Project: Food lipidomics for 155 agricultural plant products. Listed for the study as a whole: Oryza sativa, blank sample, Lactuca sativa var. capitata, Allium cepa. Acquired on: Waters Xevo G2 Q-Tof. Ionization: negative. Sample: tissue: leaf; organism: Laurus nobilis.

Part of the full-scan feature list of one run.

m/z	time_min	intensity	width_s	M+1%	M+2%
100.934	0.06	2.9e2	1	-	-
261.889	0.06	3.6e2	1	-	-
137.005	0.06	1.9e2	2	-	-
322.719	0.07	5.4e2	3	-	-
127.870	0.08	2.6e2	3	-	-
180.838	0.09	8.0e2	2	-	-
223.835	0.09	2.2e2	3	-	-
320.717	0.10	5.7e2	8	-	-
121.039	0.10	2.0e2	2	-	-
143.864	0.10	6.2e2	2	-	-
261.897	0.10	3.2e2	4	-	-
178.978	0.10	2.7e2	3	-	-
303.943	0.11	3.8e2	4	-	-
322.714	0.13	5.3e2	3	-	-
100.934	0.13	4.0e2	2	-	-
119.023	0.13	3.5e2	1	-	-
189.856	0.13	2.2e2	4	-	-
182.841	0.13	1.9e2	2	-	-
164.837	0.14	2.8e2	5	-	-
123.056	0.14	2.6e2	1	-	-
107.026	0.14	2.1e2	3	-	-
189.861	0.14	2.1e2	4	-	-
134.863	0.14	4.7e2	2	-	-
134.986	0.15	6.2e2	2	-	-
255.825	0.15	4.2e2	3	-	-
187.853	0.16	2.1e2	2	-	-
341.912	0.16	1.9e2	4	-	-
137.007	0.17	2.5e2	2	-	-
111.007	0.17	2.4e2	3	-	-
143.861	0.17	2.6e2	1	-	-
125.874	0.17	2.3e2	2	-	-
141.866	0.18	2.6e2	2	-	-
261.890	0.18	3.1e2	2	-	-
206.972	0.18	2.7e2	2	-	-
178.975	0.19	4.0e2	3	-	-
142.882	0.19	2.8e2	3	-	-
299.863	0.20	2.6e2	3	-	-
162.836	0.20	4.3e2	2	-	-
199.803	0.20	4.2e2	2	-	-
106.041	0.20	3.0e2	2	-	-
132.867	0.20	2.4e2	1	-	-
1440.313	0.22	7.4e2	7	-	-
500.109	0.23	7.8e2	7	-	-
322.712	0.26	5.4e2	7	-	-
226.996	0.29	7.4e2	11	-	-
643.279	0.29	6.8e2	9	-	-
447.236	0.33	6.5e2	8	-	-
443.194	0.36	4.7e2	10	-	-
267.157	0.41	7.9e2	10	-	-
724.371	0.41	6.7e2	8	-	-
132.868	0.41	4.6e2	3	-	-
813.076	0.42	3.3e2	4	-	-
754.191	0.44	5.9e2	3	-	-
761.144	0.44	4.4e2	11	-	-
121.036	0.44	2.7e2	5	-	-
265.148	0.45	6.3e2	6	-	-
251.161	0.45	3.8e2	6	-	-
513.295	0.45	3.2e2	5	-	-
1447.362	0.47	5.8e2	12	-	-
777.090	0.48	7.1e2	6	-	-
437.124	0.48	4.9e2	5	-	-
142.881	0.48	3.2e2	9	-	-
1449.365	0.48	3.1e2	4	-	-
724.685	0.49	4.2e2	4	-	-
755.189	0.49	3.4e2	7	-	-
821.138	0.51	8.5e2	9	67	-
723.291	0.51	6.8e2	7	-	-
859.215	0.51	2.8e2	4	-	-
1448.358	0.52	5.9e2	9	-	-
239.064	0.52	3.2e2	4	-	-
808.192	0.52	2.4e2	7	-	-
109.039	0.55	6.5e2	5	-	-
738.181	0.55	5.1e2	5	-	-
250.152	0.56	5.2e2	7	-	-
1152.260	0.56	2.6e2	5	-	-
267.165	0.57	2.6e2	3	-	-
182.834	0.57	2.4e2	8	-	-
101.938	0.57	2.0e2	4	-	-
219.843	0.58	8.0e2	5	-	-
221.844	0.58	5.6e2	6	-	-
863.180	0.59	8.1e2	4	-	-
541.283	0.59	2.4e2	3	-	-
178.973	0.61	8.2e2	2	-	-
239.066	0.61	4.2e2	2	-	-
144.882	0.61	4.8e2	2	-	-
515.307	0.61	2.0e2	2	-	-
738.190	0.62	6.5e2	4	-	-
197.809	0.62	3.7e2	3	-	-
111.010	0.62	3.2e2	7	-	-
563.326	0.62	2.0e2	5	-	-
322.719	0.62	3.1e2	4	-	-
730.179	0.62	2.7e2	1	-	-
251.163	0.62	8.3e2	5	-	-
529.291	0.62	3.2e2	4	-	-
210.950	0.63	5.4e2	4	-	-
577.146	0.63	3.3e2	2	-	-
324.708	0.63	3.0e2	3	-	-
1085.771	0.63	2.9e2	2	-	-
800.184	0.63	2.8e2	4	-	-
195.815	0.63	2.7e2	2	-	-
513.288	0.63	2.1e2	4	-	-
545.315	0.63	2.2e2	2	-	-
255.826	0.64	3.9e2	3	-	-
178.979	0.64	3.6e2	3	-	-
134.039	0.64	2.0e2	2	-	-
305.076	0.65	3.2e2	4	-	-
578.134	0.65	3.0e2	2	-	-
730.683	0.65	2.1e2	1	-	-
256.952	0.65	7.4e2	1	-	-
800.192	0.65	2.3e2	3	-	-
109.039	0.66	6.3e2	3	-	-
257.822	0.66	5.2e2	5	-	-
322.717	0.66	4.2e2	5	-	-
160.841	0.66	3.6e2	2	-	-
107.023	0.66	2.7e2	2	-	-
130.040	0.66	2.2e2	4	-	-
461.261	0.67	4.9e2	2	-	-
861.174	0.67	2.5e2	3	-	-
251.171	0.68	5.2e2	3	-	-
195.809	0.69	2.9e2	3	-	-
142.885	0.69	2.6e2	3	-	-
197.807	0.70	5.7e2	3	-	-
249.152	0.70	4.4e2	4	-	-
136.049	0.70	2.9e2	3	-	-
575.122	0.70	2.8e2	2	-	-
513.291	0.70	2.5e2	2	-	-
730.175	0.70	2.5e2	2	-	-
195.814	0.71	2.7e2	3	-	-
101.934	0.71	2.0e2	2	-	-
513.277	0.71	3.4e2	2	-	-
144.883	0.72	4.4e2	1	-	-
252.993	0.72	4.3e2	3	-	-
577.147	0.72	3.2e2	3	-	-
320.718	0.72	4.8e2	3	-	-
133.013	0.72	2.6e2	2	-	-
134.036	0.72	2.0e2	2	-	-
121.039	0.73	2.2e2	3	-	-
561.302	0.73	2.1e2	2	-	-
133.042	0.73	2.0e2	2	-	-
107.028	0.73	3.6e2	1	-	-
309.133	0.73	2.3e2	1	-	-
863.202	0.73	6.5e2	2	-	-
182.839	0.73	6.1e2	6	-	-
116.024	0.73	2.8e2	2	-	-
182.956	0.74	3.9e2	1	-	-
132.868	0.74	2.4e2	4	-	-
251.167	0.74	4.4e2	1	-	-
255.822	0.75	6.0e2	2	-	-
294.179	0.75	4.3e2	2	-	-
724.186	0.75	3.8e2	2	-	-
173.014	0.75	3.2e2	1	-	-
543.297	0.76	6.8e2	2	-	-
144.881	0.76	5.5e2	2	-	-
256.959	0.76	4.8e2	3	-	-
162.840	0.76	3.5e2	3	-	-
106.043	0.76	2.2e2	3	-	-
249.147	0.76	4.9e2	3	-	-
125.874	0.76	4.1e2	3	-	-
547.247	0.76	2.1e2	2	-	-
289.071	0.77	3.1e2	3	-	-
293.141	0.77	1.9e2	2	-	-
101.933	0.77	1.9e2	4	-	-
187.939	0.78	4.5e2	2	-	-
197.808	0.78	4.3e2	2	-	-
724.178	0.78	4.3e2	5	-	-
164.838	0.78	3.4e2	2	-	-
160.841	0.79	6.8e2	5	-	-
107.024	0.79	2.4e2	1	-	-
575.121	0.79	6.5e2	2	-	-
535.272	0.79	3.3e2	5	-	-
545.319	0.79	3.3e2	2	-	-
863.178	0.79	2.9e2	2	-	-
519.329	0.79	2.2e2	2	-	-
182.951	0.80	6.8e2	2	-	-
541.286	0.80	4.4e2	2	-	-
111.007	0.80	3.2e2	7	-	-
577.144	0.81	2.1e2	4	-	-
178.976	0.81	6.6e2	2	-	-
206.976	0.81	6.3e2	2	-	-
861.183	0.81	4.1e2	2	-	-
133.011	0.81	3.6e2	3	-	-
111.010	0.81	3.3e2	2	-	-
260.930	0.81	2.6e2	4	-	-
447.097	0.81	2.2e2	1	-	-
309.138	0.81	4.2e2	1	-	-
228.960	0.82	8.1e2	2	-	-
533.271	0.82	8.0e2	5	-	-
162.841	0.82	5.5e2	2	-	-
324.711	0.82	2.8e2	2	-	-
257.819	0.83	6.4e2	5	-	-
133.013	0.83	3.0e2	2	-	-
189.861	0.83	2.9e2	2	-	-
256.954	0.84	5.5e2	2	-	-
125.874	0.84	2.5e2	4	-	-
293.180	0.84	3.1e2	1	-	-
223.839	0.84	2.4e2	3	-	-
206.973	0.84	8.2e2	8	-	-
107.025	0.85	3.6e2	2	-	-
182.951	0.86	6.4e2	2	-	-
168.987	0.86	4.2e2	1	-	-
119.024	0.86	2.2e2	1	-	-
577.137	0.87	2.2e2	2	-	-
233.155	0.88	2.9e2	2	-	-
134.035	0.88	2.5e2	3	-	-
320.720	0.88	3.0e2	3	-	-
255.823	0.89	8.2e2	8	-	-
195.811	0.89	5.7e2	2	-	-
199.807	0.89	4.5e2	6	-	-
195.814	0.90	4.9e2	2	-	-
142.879	0.90	4.0e2	3	-	-
191.018	0.91	4.8e2	3	-	-
325.145	0.91	4.2e2	2	-	-
144.880	0.91	3.5e2	3	-	-
252.998	0.91	2.6e2	2	-	-
322.718	0.92	4.5e2	5	-	-
206.973	0.92	3.8e2	4	-	-
178.976	0.93	4.1e2	3	-	-
141.868	0.93	3.4e2	2	-	-
265.151	0.94	2.9e2	3	-	-
134.037	0.94	2.4e2	5	-	-
324.716	0.94	2.4e2	3	-	-
162.837	0.95	4.0e2	2	-	-
325.144	0.95	3.6e2	2	-	-
121.036	0.96	3.0e2	2	-	-
134.867	0.96	2.3e2	5	-	-
261.895	0.97	5.0e2	2	-	-
206.970	0.97	3.3e2	2	-	-
133.011	0.97	2.5e2	2	-	-
148.054	0.97	3.5e2	4	-	-
210.948	0.97	3.3e2	2	-	-
320.717	0.97	2.6e2	2	-	-
547.335	0.98	2.0e2	2	-	-
195.813	0.99	6.2e2	2	-	-
261.888	0.99	3.5e2	2	-	-
239.163	0.99	3.0e2	2	-	-
142.880	0.99	2.8e2	3	-	-
324.716	0.99	4.1e2	2	-	-
223.837	0.99	3.6e2	1	-	-
162.835	1.00	2.5e2	3	-	-
265.153	1.00	2.1e2	1	-	-
541.284	1.00	2.5e2	3	-	-
297.867	1.00	2.0e2	2	-	-
132.868	1.00	1.9e2	4	-	-
257.822	1.00	4.2e2	3	-	-
107.026	1.00	2.8e2	1	-	-
320.721	1.01	3.2e2	3	-	-
206.973	1.01	3.7e2	3	-	-
158.971	1.01	2.5e2	2	-	-
503.335	1.01	2.0e2	3	-	-
142.883	1.02	2.3e2	2	-	-
195.809	1.02	7.5e2	2	-	-
160.838	1.02	3.5e2	3	-	-
111.010	1.02	2.9e2	2	-	-
259.817	1.02	3.1e2	4	-	-
121.037	1.02	2.9e2	2	-	-
100.933	1.03	8.4e2	4	-	-
210.951	1.03	3.7e2	1	-	-
160.844	1.04	3.9e2	2	-	-
158.976	1.04	3.8e2	1	-	-
256.955	1.04	2.0e2	2	-	-
107.029	1.04	1.9e2	4	-	-
255.823	1.05	8.5e2	4	-	-
134.867	1.05	2.9e2	1	-	-
191.019	1.06	6.8e2	8	-	-
279.908	1.06	2.5e2	6	-	-
257.817	1.07	8.0e2	2	-	-
162.839	1.07	2.9e2	2	-	-
222.844	1.07	2.0e2	2	-	-
142.882	1.07	2.9e2	3	-	-
125.872	1.08	2.3e2	3	-	-
133.012	1.08	2.3e2	2	-	-
206.973	1.08	3.4e2	5	-	-
261.892	1.09	6.3e2	3	-	-
322.716	1.09	5.0e2	2	-	-
132.868	1.10	2.0e2	3	-	-
191.024	1.11	7.3e2	2	-	-
100.936	1.11	5.2e2	2	-	-
100.926	1.11	3.2e2	1	-	-
127.871	1.11	3.2e2	2	-	-
399.926	1.11	3.1e2	2	-	-
107.025	1.12	2.2e2	2	-	-
121.039	1.12	5.9e2	2	-	-
324.716	1.12	2.6e2	3	-	-
130.043	1.13	2.8e2	3	-	-
263.893	1.13	2.8e2	1	-	-
299.868	1.13	2.1e2	3	-	-
255.822	1.13	6.6e2	4	-	-
100.932	1.14	6.6e2	2	-	-
109.040	1.14	5.5e2	2	-	-
160.842	1.14	3.7e2	6	-	-
191.022	1.14	5.8e2	3	-	-
160.845	1.14	3.5e2	3	-	-
144.880	1.15	4.2e2	4	-	-
210.951	1.15	4.1e2	2	-	-
106.039	1.15	3.0e2	1	-	-
863.188	1.16	5.2e2	2	-	-
195.813	1.16	8.5e2	5	-	-
322.713	1.16	6.9e2	4	-	-
142.878	1.16	2.7e2	2	-	-
162.843	1.17	3.7e2	3	-	-
107.027	1.17	2.9e2	2	-	-
255.825	1.17	8.5e2	4	-	-
223.838	1.17	2.1e2	3	-	-
187.864	1.18	4.1e2	2	-	-
320.719	1.19	4.4e2	6	-	-
158.977	1.19	3.6e2	2	-	-
199.806	1.20	4.9e2	7	-	-
178.977	1.20	2.9e2	2	-	-
297.865	1.20	2.9e2	1	-	-
109.040	1.21	7.4e2	3	-	-
320.713	1.21	7.1e2	1	-	-
255.823	1.22	7.5e2	4	-	-
322.724	1.22	5.7e2	3	-	-
111.008	1.22	3.6e2	4	-	-
711.338	1.22	4.6e2	2	-	-
160.839	1.22	3.8e2	2	-	-
187.866	1.22	2.4e2	3	-	-
223.839	1.23	2.5e2	3	-	-
141.868	1.23	2.5e2	1	-	-
675.365	1.24	4.5e2	2	-	-
162.838	1.24	3.8e2	8	-	-
162.842	1.25	3.6e2	2	-	-
136.050	1.25	2.3e2	2	-	-
100.931	1.26	6.3e2	2	-	-
206.976	1.26	3.9e2	2	-	-
142.883	1.26	2.9e2	4	-	-
144.923	1.26	2.1e2	3	-	-
318.716	1.27	3.7e2	2	-	-
320.720	1.27	3.2e2	3	-	-
722.367	1.28	6.4e2	3	-	-
160.843	1.28	5.7e2	2	-	-
322.717	1.28	4.4e2	4	-	-
178.977	1.28	3.1e2	2	-	-
199.805	1.28	7.0e2	3	-	-
132.865	1.28	4.0e2	3	-	-
136.051	1.28	2.8e2	1	-	-
100.933	1.29	7.4e2	1	-	-
123.054	1.29	2.6e2	2	-	-
144.880	1.29	3.0e2	2	-	-
259.815	1.29	2.7e2	4	-	-
125.872	1.29	2.1e2	3	-	-
187.861	1.29	2.0e2	2	-	-
195.814	1.30	8.0e2	4	-	-
158.977	1.30	4.9e2	5	-	-
210.951	1.30	3.5e2	2	-	-
311.169	1.30	2.0e2	2	-	-
136.056	1.31	3.1e2	2	-	-
271.227	1.32	7.5e2	2	-	-
738.362	1.32	5.0e2	2	-	-
210.955	1.32	2.4e2	1	-	-
158.973	1.33	8.3e2	1	-	-
863.187	1.33	3.7e2	2	-	-
324.717	1.34	2.1e2	1	-	-
100.935	1.34	7.6e2	1	-	-
263.890	1.34	3.3e2	2	-	-
261.893	1.35	4.2e2	1	-	-
106.040	1.35	2.5e2	3	-	-
191.020	1.36	8.6e2	3	-	-
111.008	1.37	4.5e2	1	-	-
675.359	1.38	2.9e2	2	-	-
136.053	1.38	2.4e2	2	-	-
107.021	1.38	2.0e2	3	-	-
121.039	1.38	3.4e2	1	-	-
320.722	1.38	3.4e2	2	-	-
257.820	1.39	8.4e2	2	-	-
131.039	1.39	2.3e2	2	-	-
116.931	1.40	1.9e2	2	-	-
255.818	1.41	7.9e2	2	-	-
144.926	1.41	3.3e2	3	-	-
322.718	1.42	5.1e2	8	-	-
144.882	1.42	4.3e2	4	-	-
324.719	1.43	4.8e2	1	-	-
531.334	1.43	2.4e2	5	-	-
263.889	1.43	3.5e2	2	-	-
141.866	1.44	3.0e2	2	-	-
127.049	1.44	2.0e2	2	-	-
102.932	1.46	2.7e2	2	-	-
295.229	1.46	6.6e2	5	-	-
109.040	1.46	5.4e2	2	-	-
223.842	1.46	2.7e2	3	-	-
111.006	1.46	2.1e2	2	-	-
107.026	1.47	2.5e2	4	-	-
162.836	1.47	2.5e2	3	-	-
261.898	1.47	3.7e2	2	-	-
142.884	1.47	2.9e2	3	-	-
133.013	1.47	2.9e2	1	-	-
560.324	1.48	8.2e2	2	-	-
162.839	1.48	3.5e2	2	-	-
549.287	1.49	6.3e2	2	-	-
121.042	1.49	1.9e2	5	-	-
513.313	1.50	7.0e2	2	-	-
320.719	1.50	4.1e2	5	-	-
158.972	1.50	6.4e2	4	-	-
199.805	1.50	5.1e2	7	-	-
303.950	1.50	2.4e2	2	-	-
210.944	1.50	3.5e2	2	-	-
299.209	1.50	2.6e2	1	-	-
160.839	1.51	3.8e2	2	-	-
111.010	1.51	3.3e2	1	-	-
277.216	1.51	3.1e2	2	-	-
